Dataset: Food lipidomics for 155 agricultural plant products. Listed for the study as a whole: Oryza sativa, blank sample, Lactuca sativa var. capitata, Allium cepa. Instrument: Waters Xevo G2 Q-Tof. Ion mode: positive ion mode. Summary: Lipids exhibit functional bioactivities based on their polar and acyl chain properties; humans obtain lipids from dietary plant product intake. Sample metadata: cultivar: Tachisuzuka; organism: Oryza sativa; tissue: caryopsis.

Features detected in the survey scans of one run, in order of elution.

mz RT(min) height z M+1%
441.2886 7.07 6.7e2 - -
269.1358 7.07 6.5e2 - -
267.1475 7.07 9.8e2 - -
157.0876 7.07 8.2e2 - -
895.7144 7.07 7.5e2 - -
309.2229 7.07 7.5e2 - -
927.7260 7.07 6.4e2 - -
205.0837 7.08 8.3e2 - -
114.0903 7.08 6.8e2 - -
934.8062 7.08 1.0e3 1 52
427.3730 7.08 1.6e3 - -
911.7191 7.08 1.4e3 - -
1035.8207 7.08 9.2e2 1 41
911.7338 7.09 1.7e3 - -
937.7359 7.09 1.1e3 - -
927.7042 7.09 9.0e2 1 64
885.7048 7.09 6.7e2 - -
243.1245 7.09 6.5e2 - -
213.1464 7.09 6.0e2 - -
211.1336 7.11 1.2e3 - -
829.7321 7.11 1.2e3 1 65
907.2417 7.11 6.0e2 - -
399.3371 7.12 9.8e2 1 23
151.0963 7.15 1.3e3 - -
942.7973 7.15 9.8e2 1 27
673.5843 7.15 8.6e2 1 36
185.1172 7.15 7.8e2 - -
938.7481 7.17 7.7e2 - -
167.1064 7.17 6.4e2 - -
907.6744 7.17 5.9e2 - -
931.8069 7.20 1.6e3 - -
934.6926 7.20 1.2e3 - -
209.1159 7.20 8.2e2 - -
940.7956 7.20 7.6e2 - -
201.1106 7.20 7.4e2 - -
960.8147 7.20 6.1e2 - -
927.7767 7.22 1.7e3 1 67
955.7957 7.22 1.4e3 1 59
926.7863 7.22 9.3e2 - -
255.1590 7.22 7.8e2 - -
169.1228 7.22 6.1e2 - -
959.8159 7.22 6.0e2 - -
788.6655 7.25 1.5e3 - -
710.5989 7.25 1.3e3 - -
103.1127 7.25 1.1e3 - -
930.8181 7.25 7.8e2 - -
923.7633 7.25 7.8e2 - -
938.7069 7.25 7.6e2 - -
269.2434 7.25 6.8e2 - -
188.9543 7.26 1.8e3 - -
836.7371 7.26 1.8e3 1 48
919.8225 7.26 1.5e3 - -
957.8201 7.26 1.3e3 - -
643.5697 7.28 1.9e3 1 33
444.4018 7.28 1.0e3 - -
267.1517 7.28 7.3e2 - -
958.8238 7.29 1.8e3 - -
617.5549 7.29 1.7e3 - -
680.6887 7.29 1.3e3 - -
195.1198 7.29 8.5e2 - -
449.3554 7.29 6.1e2 - -
171.1531 7.30 9.5e2 - -
241.1438 7.30 6.6e2 - -
1015.7806 7.32 1.7e3 - -
853.6593 7.32 1.2e3 - -
193.1509 7.32 5.9e2 - -
826.6805 7.33 7.0e2 - -
909.8090 7.35 1.2e3 - -
943.8139 7.35 1.0e3 - -
724.7288 7.35 6.9e2 1 55
253.1426 7.35 6.6e2 - -
903.5353 7.36 1.8e3 - -
817.6147 7.36 1.7e3 1 59
866.7743 7.36 1.6e3 1 44
199.1707 7.36 7.7e2 - -
371.3182 7.36 7.1e2 - -
944.8304 7.38 1.9e3 - -
863.7650 7.38 1.6e3 - -
795.6346 7.38 1.1e3 1 73
897.7452 7.38 1.0e3 - -
197.0819 7.38 9.1e2 - -
903.7444 7.38 6.0e2 - -
936.8133 7.38 5.9e2 - -
939.7615 7.40 1.0e3 - -
193.1457 7.40 9.5e2 - -
897.7565 7.41 1.4e3 - -
863.7252 7.41 1.3e3 - -
945.8162 7.41 9.7e2 - -
395.3636 7.41 9.3e2 - -
913.7129 7.41 7.0e2 - -
227.2040 7.41 6.8e2 - -
225.1512 7.41 6.3e2 - -
171.1042 7.41 6.0e2 - -
960.8171 7.43 1.1e3 - -
933.8134 7.43 7.5e2 - -
205.0851 7.43 6.8e2 - -
898.7425 7.43 6.6e2 - -
902.7795 7.44 1.6e3 1 84
923.7615 7.44 1.1e3 - -
213.1498 7.44 9.1e2 - -
946.8410 7.44 7.6e2 - -
262.1698 7.44 6.4e2 - -
903.7723 7.46 1.6e3 - -
937.7159 7.46 8.9e2 - -
928.7883 7.48 1.5e3 - -
193.1429 7.48 1.3e3 - -
958.7992 7.48 1.1e3 - -
959.8310 7.48 9.8e2 - -
195.1244 7.48 7.8e2 - -
939.7370 7.48 7.4e2 - -
928.7986 7.50 1.4e3 - -
765.6756 7.50 1.2e3 - -
1030.8672 7.50 8.2e2 - -
151.0980 7.51 1.0e3 - -
399.3517 7.51 8.1e2 - -
141.0926 7.51 7.7e2 - -
915.6794 7.51 7.5e2 - -
209.1173 7.51 6.4e2 - -
260.1521 7.53 7.4e2 - -
156.1132 7.53 7.2e2 - -
167.1081 7.53 6.4e2 - -
420.3229 7.54 1.3e3 - -
842.7229 7.54 8.9e2 - -
267.1517 7.54 7.6e2 - -
251.1867 7.55 1.4e3 - -
980.2726 7.55 1.3e3 - -
982.2843 7.55 1.0e3 - -
428.3724 7.55 6.5e2 - -
986.8122 7.56 1.0e3 - -
129.1071 7.56 9.0e2 - -
237.1744 7.57 8.4e2 - -
843.7126 7.58 9.4e2 - -
724.6659 7.58 9.0e2 - -
894.8133 7.58 6.8e2 - -
706.6099 7.59 8.6e2 - -
946.8327 7.59 6.6e2 - -
865.7937 7.59 6.2e2 - -
942.7925 7.60 1.1e3 - -
478.3611 7.60 1.0e3 - -
908.7486 7.60 6.6e2 - -
941.7748 7.60 8.2e2 - -
867.7294 7.60 7.2e2 - -
102.0935 7.60 6.2e2 - -
945.8328 7.62 1.2e3 - -
1012.8238 7.62 1.1e3 1 60
155.1072 7.62 8.3e2 - -
725.6834 7.62 6.8e2 - -
102.0906 7.62 6.3e2 - -
921.8311 7.63 1.3e3 - -
211.1341 7.63 9.5e2 - -
903.7871 7.63 8.8e2 - -
902.7795 7.63 7.2e2 - -
940.7824 7.63 6.2e2 - -
227.1282 7.64 1.8e3 - -
190.9592 7.64 1.2e3 - -
444.4010 7.64 7.6e2 - -
879.7480 7.64 6.1e2 - -
722.6247 7.66 1.9e3 - -
818.7273 7.66 1.2e3 - -
149.9388 7.66 8.7e2 - -
413.2699 7.66 8.1e2 - -
960.8160 7.66 7.7e2 - -
963.7838 7.66 7.3e2 - -
962.7749 7.66 6.1e2 - -
911.7086 7.67 1.8e3 1 53
885.7008 7.67 8.1e2 - -
934.8292 7.67 6.9e2 - -
869.7256 7.69 1.4e3 1 66
946.8420 7.69 1.3e3 - -
1038.8435 7.69 1.0e3 - -
920.8457 7.69 8.6e2 - -
449.3346 7.69 7.4e2 - -
691.6200 7.69 6.7e2 - -
945.8441 7.71 1.0e3 - -
427.3797 7.73 1.6e3 - -
740.6699 7.73 8.7e2 - -
167.1076 7.73 7.3e2 - -
972.8360 7.73 6.9e2 - -
930.7992 7.74 1.4e3 - -
171.1474 7.74 1.3e3 - -
309.2275 7.74 8.7e2 - -
937.7250 7.76 1.5e3 1 72
114.0915 7.76 7.6e2 - -
847.6912 7.78 1.5e3 - -
881.7530 7.78 6.7e2 - -
213.1089 7.78 6.6e2 - -
129.1025 7.79 1.6e3 - -
920.8289 7.79 1.4e3 - -
205.0894 7.79 6.3e2 - -
267.1413 7.81 8.3e2 - -
938.7425 7.83 1.1e3 - -
944.8468 7.83 9.2e2 - -
190.9602 7.83 9.0e2 - -
427.3751 7.84 1.6e3 - -
420.3197 7.84 1.4e3 - -
767.6959 7.84 1.1e3 - -
805.7071 7.84 6.7e2 - -
691.6010 7.84 6.1e2 - -
833.7287 7.88 1.3e3 - -
193.1424 7.88 8.5e2 - -
